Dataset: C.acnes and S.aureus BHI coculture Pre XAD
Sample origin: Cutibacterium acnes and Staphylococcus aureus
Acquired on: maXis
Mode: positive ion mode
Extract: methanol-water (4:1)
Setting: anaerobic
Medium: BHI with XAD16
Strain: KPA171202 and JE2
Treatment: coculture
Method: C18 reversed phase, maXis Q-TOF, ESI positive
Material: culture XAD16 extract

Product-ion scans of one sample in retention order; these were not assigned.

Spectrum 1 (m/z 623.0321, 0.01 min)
287.9474:5%
289.9448:7%
290.9279:4%
331.9550:14%
351.9614:7%
393.9720:21%
395.9675:4%
413.9774:16%
415.9724:12%
455.9882:21%
457.9837:5%
475.9948:23%
477.9896:40%
478.9890:5%
540.0067:100%
541.0089:12%
558.0176:32%
623.0322:92%

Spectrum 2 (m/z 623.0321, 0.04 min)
289.9440:7%
331.9546:10%
333.9495:4%
351.9599:10%
353.9541:4%
393.9718:22%
395.9667:5%
413.9789:14%
415.9735:13%
455.9893:18%
457.9837:6%
475.9951:22%
477.9898:36%
478.9912:4%
540.0071:99%
541.0110:11%
558.0178:32%
623.0335:100%

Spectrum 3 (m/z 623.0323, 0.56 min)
287.9474:4%
289.9435:6%
290.9263:4%
331.9544:11%
351.9611:9%
373.9651:5%
393.9711:21%
413.9778:13%
415.9731:14%
455.9876:20%
457.9840:6%
475.9951:23%
477.9899:38%
478.9897:4%
540.0067:100%
541.0092:12%
558.0168:33%
623.0317:97%

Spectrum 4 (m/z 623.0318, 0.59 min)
289.9426:6%
290.9279:5%
331.9537:13%
351.9594:9%
353.9553:5%
373.9648:5%
393.9705:22%
413.9771:15%
415.9726:15%
455.9865:21%
457.9837:7%
475.9935:23%
477.9892:39%
478.9888:5%
540.0054:100%
541.0079:11%
558.0158:33%
623.0311:99%

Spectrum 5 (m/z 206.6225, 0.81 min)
110.0715:100%
111.0735:11%
111.0997:6%
122.0781:7%
129.1019:11%
130.0525:26%
135.0611:5%
138.0657:7%
156.0718:14%
157.1021:6%
167.0776:6%
175.0941:9%
176.1178:6%
179.0621:6%
201.0161:6%
202.9674:7%
203.1202:8%
204.1129:7%

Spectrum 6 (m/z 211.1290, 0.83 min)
95.0609:5%
110.0723:100%
111.0743:9%
112.0854:6%
114.0922:6%
115.0876:4%
129.1026:4%
130.0870:3%
138.1281:5%
152.0738:3%
156.0786:43%
157.0801:4%
162.1066:3%
175.1205:5%
183.1482:10%
188.1190:3%
190.0979:3%
207.1260:4%

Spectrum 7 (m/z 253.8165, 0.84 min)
110.0715:100%
111.0755:6%
129.1041:18%
130.0516:8%
131.0525:6%
138.0657:7%
139.0880:10%
156.0774:20%
176.1199:8%
183.1478:11%
202.1160:9%
231.1252:44%
232.1283:7%
234.1368:10%
235.1207:22%
238.1716:8%
249.1003:11%
249.1403:9%

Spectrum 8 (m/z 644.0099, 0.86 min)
158.9598:6%
177.0618:47%
191.0769:100%
192.0788:10%
200.0440:12%
226.9529:7%
313.0357:8%
327.0527:9%
331.1315:12%
345.1436:10%
354.1162:5%
359.1634:18%
375.0104:5%
406.1649:4%
413.1368:6%
427.1559:6%
449.1158:6%
644.0153:78%

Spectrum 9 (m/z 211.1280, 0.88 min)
110.0715:100%
123.0529:6%
124.0375:6%
129.1037:16%
138.1286:5%
139.0555:5%
150.0895:5%
156.0764:59%
166.0594:5%
172.0895:5%
183.1481:7%
184.0753:5%
195.1227:5%
207.1233:8%
209.0869:9%

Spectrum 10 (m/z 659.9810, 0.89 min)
158.9520:15%
158.9807:15%
177.0595:57%
191.0695:100%
192.0799:9%
192.0983:9%
200.0353:14%
207.0483:18%
226.9440:70%
242.9204:36%
259.0550:17%
313.0360:23%
327.0391:62%
327.0959:9%
345.1381:9%
347.1267:9%
413.1491:10%
531.0020:11%

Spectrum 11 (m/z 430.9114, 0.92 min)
110.0724:6%
112.0835:15%
129.0974:14%
158.1023:6%
158.9614:100%
159.0716:6%
164.9217:8%
175.1134:6%
177.0633:9%
185.0935:6%
191.0719:26%
200.0357:8%
226.9417:44%
227.1611:5%
251.1100:9%
286.0928:10%
361.1681:9%
405.1555:6%

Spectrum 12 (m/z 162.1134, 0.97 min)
102.0923:100%
103.0374:85%
104.0520:5%
110.0721:8%
137.0778:5%
142.0039:4%
156.0810:5%
162.1161:83%

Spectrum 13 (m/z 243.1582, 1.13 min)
110.0727:20%
129.1018:51%
130.0872:41%
131.1140:12%
147.1138:67%
166.0852:17%
180.1120:80%
181.1002:100%
182.1013:16%
187.1020:11%
197.1275:12%
208.1056:68%
209.0960:37%
209.1238:19%
225.1299:20%
226.1227:29%
226.1537:22%
227.1189:14%

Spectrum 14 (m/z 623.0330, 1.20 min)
289.9424:6%
290.9292:4%
331.9548:10%
351.9589:9%
373.9635:5%
393.9722:19%
395.9660:4%
413.9768:15%
415.9731:15%
455.9862:20%
457.9825:6%
475.9928:23%
477.9889:40%
478.9889:5%
540.0059:100%
541.0091:11%
558.0172:36%
623.0312:99%

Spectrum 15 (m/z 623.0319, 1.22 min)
287.9482:5%
289.9438:5%
331.9534:10%
351.9597:8%
353.9550:5%
393.9703:22%
395.9655:4%
413.9767:14%
415.9711:13%
455.9868:20%
457.9820:7%
475.9938:21%
477.9889:37%
478.9846:5%
540.0056:96%
541.0087:12%
558.0163:36%
623.0312:100%

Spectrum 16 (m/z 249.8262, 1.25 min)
110.0716:100%
111.0734:3%
112.0878:3%
129.1017:6%
138.0672:5%
166.0616:28%
175.1205:5%
178.1339:72%
179.1371:6%
190.1336:5%
195.1121:14%
205.1440:3%
206.1275:5%
223.1550:39%
224.1571:5%
231.1238:7%
233.1402:6%
234.1225:19%

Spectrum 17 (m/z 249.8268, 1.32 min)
110.0723:79%
111.0761:14%
112.0857:21%
115.0893:13%
156.0814:14%
162.1025:21%
165.0718:7%
176.1175:16%
178.1330:11%
183.1473:12%
194.1286:16%
195.1094:15%
221.1426:16%
231.1226:100%
232.1261:20%
235.1191:8%
237.1351:11%
238.1687:21%

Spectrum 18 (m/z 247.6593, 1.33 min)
99.0515:6%
110.0724:38%
112.0905:10%
129.1018:10%
156.0752:13%
166.0629:6%
176.1194:25%
183.1516:12%
190.9590:8%
194.1261:7%
208.1474:8%
209.1387:9%
229.1541:18%
231.1248:100%
232.1252:29%
235.1228:16%
237.1355:13%
238.1682:8%

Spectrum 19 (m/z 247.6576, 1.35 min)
110.0722:53%
112.0850:13%
151.0800:8%
162.1013:9%
166.0584:13%
176.1185:32%
183.1530:10%
185.0938:9%
207.1179:7%
209.1307:8%
212.1389:11%
221.1413:15%
222.1486:9%
229.1581:14%
231.1258:100%
232.1283:8%
235.1200:14%
237.1298:7%

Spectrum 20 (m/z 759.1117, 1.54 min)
121.0669:42%
136.0582:4%
138.0927:7%
140.0676:4%
355.0752:6%
622.0287:100%
623.0286:20%
624.0356:3%
661.2413:3%

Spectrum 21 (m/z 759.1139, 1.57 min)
103.0573:3%
121.0649:33%
122.0635:3%
136.0624:5%
138.0905:9%
140.0893:3%
281.0533:2%
378.0704:2%
540.0045:5%
622.0291:100%
623.0322:16%
624.0363:4%
643.9944:3%

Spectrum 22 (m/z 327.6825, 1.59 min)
110.0714:100%
111.0768:8%
129.1037:10%
138.0628:5%
156.0780:6%
175.1175:6%
187.0743:9%
197.1259:5%
209.1006:16%
213.1239:5%
227.1147:79%
228.1138:9%
240.1330:8%
241.1155:7%
245.1408:7%
272.1624:5%
298.1373:14%
308.1727:8%

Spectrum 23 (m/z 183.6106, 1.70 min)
95.0487:2%
110.0720:100%
111.0746:9%
114.0554:2%
116.0721:4%
119.0508:6%
123.0449:4%
136.0752:10%
139.0841:2%
156.0777:5%
157.0959:4%
162.1031:2%

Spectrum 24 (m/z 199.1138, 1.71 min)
98.0604:3%
100.0779:4%
110.0718:100%
111.0738:7%
120.0809:5%
136.0885:3%
146.9577:4%
154.0739:7%
158.0818:3%
166.0590:4%
169.1376:6%
170.1371:4%
176.9700:4%
178.1340:6%
181.1078:9%
190.1310:4%
197.0863:4%
197.1274:15%

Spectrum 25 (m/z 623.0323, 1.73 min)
269.9391:4%
289.9444:5%
291.9406:3%
331.9523:9%
351.9607:7%
353.9572:4%
393.9687:17%
413.9771:11%
415.9727:11%
455.9875:16%
457.9835:5%
475.9927:17%
477.9890:33%
478.9859:4%
540.0058:88%
541.0070:10%
558.0154:29%
623.0321:100%

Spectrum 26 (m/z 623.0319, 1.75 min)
289.9436:7%
329.9578:4%
331.9544:10%
351.9613:8%
353.9539:5%
393.9714:20%
395.9678:5%
413.9776:14%
415.9726:15%
455.9881:19%
457.9832:6%
475.9923:22%
477.9901:38%
478.9899:5%
540.0065:95%
541.0098:12%
558.0165:34%
623.0320:100%

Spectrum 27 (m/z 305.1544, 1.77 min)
110.0720:6%
112.0887:4%
115.0871:4%
129.1026:4%
136.0772:23%
138.0697:3%
150.0552:3%
185.0939:9%
187.1073:3%
197.1014:3%
201.1260:18%
202.1180:7%
203.1038:9%
209.1039:17%
227.1138:100%
228.1182:11%
244.1405:69%
245.1389:5%

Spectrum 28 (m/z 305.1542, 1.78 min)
115.0877:3%
136.0762:21%
137.0805:4%
138.0668:5%
157.1079:4%
173.1288:4%
185.0939:12%
186.1034:3%
201.1245:5%
202.1186:4%
203.0997:9%
209.1030:11%
226.1300:3%
227.1143:100%
228.1172:15%
244.1399:71%
245.1456:7%
275.1520:3%

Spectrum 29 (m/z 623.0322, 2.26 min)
289.9425:6%
291.9406:5%
331.9545:11%
351.9603:8%
373.9645:4%
393.9705:23%
395.9680:4%
413.9763:13%
415.9727:13%
455.9880:19%
457.9853:5%
475.9944:21%
477.9897:35%
478.9890:5%
540.0056:96%
541.0084:10%
558.0168:33%
623.0318:100%

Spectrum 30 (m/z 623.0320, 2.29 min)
269.9389:5%
289.9430:7%
331.9557:10%
351.9602:9%
353.9534:5%
373.9633:4%
393.9695:19%
395.9709:5%
413.9761:15%
415.9720:13%
455.9872:17%
457.9831:7%
475.9935:23%
477.9892:39%
540.0056:100%
541.0087:11%
558.0173:32%
623.0320:100%

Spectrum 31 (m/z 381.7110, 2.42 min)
101.1077:5%
118.0659:6%
119.0491:15%
129.1035:27%
136.0754:100%
146.0925:5%
147.0472:14%
181.0959:14%
211.1152:10%
215.1396:44%
216.1491:5%
232.1377:5%
239.1137:11%
239.1508:26%
240.1339:26%
350.1878:4%
362.1855:5%
367.2103:5%

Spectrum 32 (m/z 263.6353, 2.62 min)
110.0715:100%
111.0746:8%
120.0835:7%
122.0763:3%
124.0388:4%
138.0670:4%
143.1188:9%
156.0801:6%
164.0818:8%
166.0614:9%
181.1100:4%
209.1011:13%
227.1141:78%
228.1169:9%
234.1217:3%
244.1609:5%
251.1497:12%
254.1500:3%

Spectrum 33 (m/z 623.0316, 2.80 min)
269.9377:5%
289.9444:7%
331.9536:12%
351.9612:9%
353.9564:6%
373.9649:5%
393.9706:23%
413.9763:15%
415.9731:14%
455.9863:22%
457.9829:7%
475.9937:25%
477.9904:38%
478.9907:5%
540.0061:100%
541.0098:12%
558.0167:34%
623.0322:98%

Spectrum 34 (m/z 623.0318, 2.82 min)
269.9375:4%
289.9440:7%
291.9402:5%
331.9550:10%
351.9592:9%
393.9698:21%
413.9782:13%
415.9717:12%
455.9878:17%
457.9828:5%
475.9942:21%
477.9894:37%
478.9866:5%
540.0062:95%
541.0111:11%
558.0185:32%
559.0217:4%
623.0318:100%

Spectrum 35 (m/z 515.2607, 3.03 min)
110.0721:31%
127.0858:21%
147.1147:16%
155.0800:21%
186.1247:35%
188.1077:13%
217.1299:14%
226.1566:19%
227.1554:10%
244.1286:11%
244.1648:21%
266.1548:12%
267.0808:11%
270.1902:36%
271.2084:13%
302.1359:100%
303.1438:14%
304.1340:9%

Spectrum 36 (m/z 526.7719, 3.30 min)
110.0711:24%
126.0562:7%
197.1300:7%
203.1024:100%
211.1113:8%
223.1558:29%
226.1216:12%
227.1134:9%
244.1257:10%
251.1505:16%
270.1899:18%
301.1499:14%
341.2200:11%
361.2043:17%
379.2113:8%
396.2283:7%
494.2253:7%
526.7746:7%

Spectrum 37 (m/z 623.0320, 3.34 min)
289.9433:6%
329.9564:5%
331.9544:10%
333.9506:5%
351.9594:8%
353.9544:5%
373.9635:4%
393.9699:22%
413.9762:13%
415.9710:12%
455.9856:21%
457.9828:7%
475.9938:21%
477.9884:33%
540.0052:100%
541.0082:12%
558.0163:32%
623.0316:92%

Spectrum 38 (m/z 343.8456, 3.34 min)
110.0718:100%
127.0856:44%
129.1016:26%
130.0878:16%
147.1133:25%
155.0815:63%
173.1256:14%
181.0989:14%
213.0870:12%
217.1335:31%
226.1571:11%
231.1244:11%
240.1321:14%
244.1653:52%
245.1233:15%
262.1425:15%
266.1616:25%
341.1800:22%

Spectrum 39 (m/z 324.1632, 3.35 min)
110.0721:5%
112.0858:4%
120.0837:3%
175.1174:2%
183.1217:3%
183.1492:9%
184.1175:3%
200.1495:8%
210.0907:3%
213.0844:7%
229.1544:7%
231.1235:5%
244.1397:3%
254.1251:2%
255.1089:6%
271.1526:7%
272.1358:100%
273.1417:9%

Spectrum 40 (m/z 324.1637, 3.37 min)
110.0700:4%
112.0871:5%
157.1100:3%
174.1350:4%
183.1227:3%
183.1493:9%
200.1492:10%
210.0898:4%
213.0877:9%
227.1116:4%
229.1555:8%
244.1388:4%
254.1276:4%
255.1077:6%
271.1512:6%
272.1355:100%
273.1390:15%
274.1428:3%

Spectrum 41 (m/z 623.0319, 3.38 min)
269.9368:4%
289.9460:6%
331.9555:10%
351.9613:5%
353.9544:5%
373.9658:5%
393.9705:19%
413.9783:16%
415.9717:14%
455.9883:18%
457.9839:6%
475.9927:22%
477.9903:34%
478.9863:4%
540.0054:93%
541.0086:11%
558.0182:32%
623.0323:100%

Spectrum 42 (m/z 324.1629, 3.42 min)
112.0873:4%
178.0904:3%
183.1243:4%
183.1491:6%
195.0765:3%
200.1507:9%
210.0881:5%
212.1029:3%
213.0876:7%
229.1552:8%
244.1405:3%
245.1460:3%
254.1246:2%
255.1099:7%
269.1618:3%
271.1526:7%
272.1353:100%
273.1381:13%

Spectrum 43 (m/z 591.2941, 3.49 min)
110.0716:21%
157.0960:12%
185.0927:28%
223.1547:43%
224.1585:7%
235.0929:27%
239.1511:7%
240.1381:7%
251.1485:35%
252.1545:7%
314.1339:11%
332.1447:100%
333.1453:18%
361.1973:21%
379.2093:11%
424.7169:6%
501.2323:6%
591.2911:21%

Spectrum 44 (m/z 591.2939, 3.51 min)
110.0721:28%
155.0832:8%
157.0980:12%
171.0762:12%
185.0919:40%
189.0854:7%
223.1549:57%
235.0944:32%
244.1286:11%
251.1503:32%
314.1358:8%
332.1465:100%
333.1494:21%
361.1990:20%
379.2074:10%
484.2147:8%
589.3099:11%
591.2948:12%

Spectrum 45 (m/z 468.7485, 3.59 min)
110.0711:25%
120.0793:18%
127.0856:59%
129.1031:19%
143.0840:22%
155.0820:98%
171.0769:43%
183.1487:20%
187.1071:21%
197.1012:15%
203.1023:100%
208.1074:19%
242.1135:32%
244.1290:23%
244.1660:22%
260.1247:59%
357.1749:15%
416.2206:15%

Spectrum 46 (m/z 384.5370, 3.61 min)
101.0714:20%
110.0718:70%
155.0927:36%
183.1489:30%
199.1080:18%
207.1242:19%
217.1179:42%
235.1183:35%
237.1258:20%
249.0973:24%
259.1352:50%
266.1245:100%
267.1267:11%
296.1606:22%
314.1703:11%
315.1523:28%
345.1668:10%
363.1766:60%

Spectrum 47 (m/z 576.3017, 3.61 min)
110.0718:6%
155.0924:6%
183.1484:5%
217.1181:45%
218.1207:5%
235.1194:14%
249.0984:4%
266.1241:20%
314.1708:100%
315.1729:17%
363.1779:23%
405.7220:5%
419.7202:8%
420.2208:4%
500.2364:8%
573.3144:12%
574.3177:4%
576.3005:8%

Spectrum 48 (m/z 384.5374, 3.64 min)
101.0720:19%
110.0720:69%
155.0927:45%
183.1489:25%
199.1082:19%
207.1249:18%
217.1185:46%
235.1198:32%
237.1268:13%
249.0982:23%
259.1353:44%
266.1253:100%
267.1286:11%
296.1602:23%
314.1718:11%
315.1525:25%
345.1661:11%
363.1775:60%

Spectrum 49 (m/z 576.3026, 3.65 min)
110.0716:5%
155.0927:10%
183.1494:5%
195.1114:4%
217.1184:51%
218.1188:5%
235.1193:16%
244.1287:4%
249.0994:5%
266.1252:23%
314.1711:100%
315.1728:19%
363.1776:20%
405.7237:4%
419.7200:7%
500.2371:8%
573.3136:10%
576.2999:7%

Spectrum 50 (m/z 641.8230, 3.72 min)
195.1127:4%
217.1178:35%
218.1210:4%
235.1191:7%
266.1241:4%
269.1063:18%
314.1705:100%
315.1739:17%
363.1769:9%
380.1708:15%
380.6726:6%
397.1645:15%
471.2419:4%
485.2399:8%
485.7410:4%
573.3140:7%
631.2750:5%
641.8221:13%

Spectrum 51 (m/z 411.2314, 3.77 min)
110.0712:3%
116.0708:7%
120.0811:3%
129.1019:4%
136.0755:4%
171.0773:3%
171.1502:8%
185.1653:7%
199.1441:3%
201.1250:2%
203.1022:7%
213.1235:100%
214.1259:11%
226.1558:2%
227.1131:9%
244.1371:5%
340.1986:2%
357.2238:3%

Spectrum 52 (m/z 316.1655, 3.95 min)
112.0873:3%
157.1088:2%
183.1241:8%
195.0776:3%
200.1505:12%
213.0872:11%
227.1136:5%
229.1546:9%
255.1088:8%
272.1356:100%
273.1381:12%

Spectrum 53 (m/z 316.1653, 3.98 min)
102.0920:6%
104.0530:2%
112.0866:3%
123.1165:2%
157.1081:3%
183.1239:8%
195.0764:3%
200.1507:12%
213.0871:11%
227.1136:5%
229.1546:9%
255.1088:8%
272.1350:100%
273.1378:12%

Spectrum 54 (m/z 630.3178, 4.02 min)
129.1023:4%
147.0763:13%
217.1309:2%
222.1238:3%
227.1030:6%
240.1341:7%
244.1290:100%
245.1316:13%
337.1862:3%
359.2080:3%
369.1911:8%
387.2018:8%
391.1972:9%
392.1998:2%
456.2596:2%
484.2538:3%
630.3235:21%

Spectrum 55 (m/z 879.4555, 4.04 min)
155.0810:6%
187.1078:6%
256.1291:4%
268.1286:5%
325.1498:6%
341.2178:5%
357.1778:14%
426.2336:5%
454.2285:100%
455.2316:25%
505.2761:6%
511.2499:47%
512.2532:13%
523.2870:11%
693.3529:7%
721.3868:13%
722.3903:5%
879.4550:71%

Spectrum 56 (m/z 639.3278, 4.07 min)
171.0761:19%
183.1485:15%
217.1185:14%
258.1440:17%
286.1395:13%
314.1704:29%
353.2163:20%
381.2125:11%
411.7268:23%
412.2283:10%
438.2325:9%
496.7618:100%
497.2620:55%
497.7641:15%
555.2872:27%
612.3090:53%
613.3109:17%
639.3311:8%

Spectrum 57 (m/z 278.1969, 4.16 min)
110.0714:4%
120.0799:15%
129.1019:70%
130.1046:6%
132.1014:4%
136.0749:7%
181.1331:5%
183.1488:19%
210.1598:17%
211.1450:4%
228.1704:31%
229.1548:100%
230.1561:14%
231.1134:9%
238.1553:6%
254.1508:13%
256.1652:29%
257.1686:5%

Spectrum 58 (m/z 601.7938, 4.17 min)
129.1019:8%
155.0810:10%
171.0763:18%
203.1024:80%
217.1171:9%
226.1173:11%
227.1025:8%
244.1286:23%
245.1142:13%
260.1237:20%
261.1245:9%
288.1544:9%
373.1720:87%
374.1733:13%
439.2437:10%
489.2327:8%
547.2603:8%
599.3299:100%

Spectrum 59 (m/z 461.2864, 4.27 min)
110.0718:60%
111.0753:4%
138.0674:6%
178.1334:36%
179.1354:4%
183.1487:10%
206.1288:9%
211.1435:7%
223.1550:100%
224.1580:12%
234.1235:4%
251.1499:59%
252.1525:10%
319.2129:3%
330.1914:7%
348.2018:2%
433.2883:3%
461.2829:3%

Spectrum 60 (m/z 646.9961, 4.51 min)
120.0803:19%
183.1482:18%
211.1437:21%
212.1404:16%
226.1180:20%
230.1134:83%
244.1283:15%
266.1247:21%
302.1704:22%
323.1711:20%
331.1623:25%
343.1960:46%
428.2133:74%
429.2143:21%
447.2237:100%
448.2255:24%
644.3359:19%
645.3348:15%
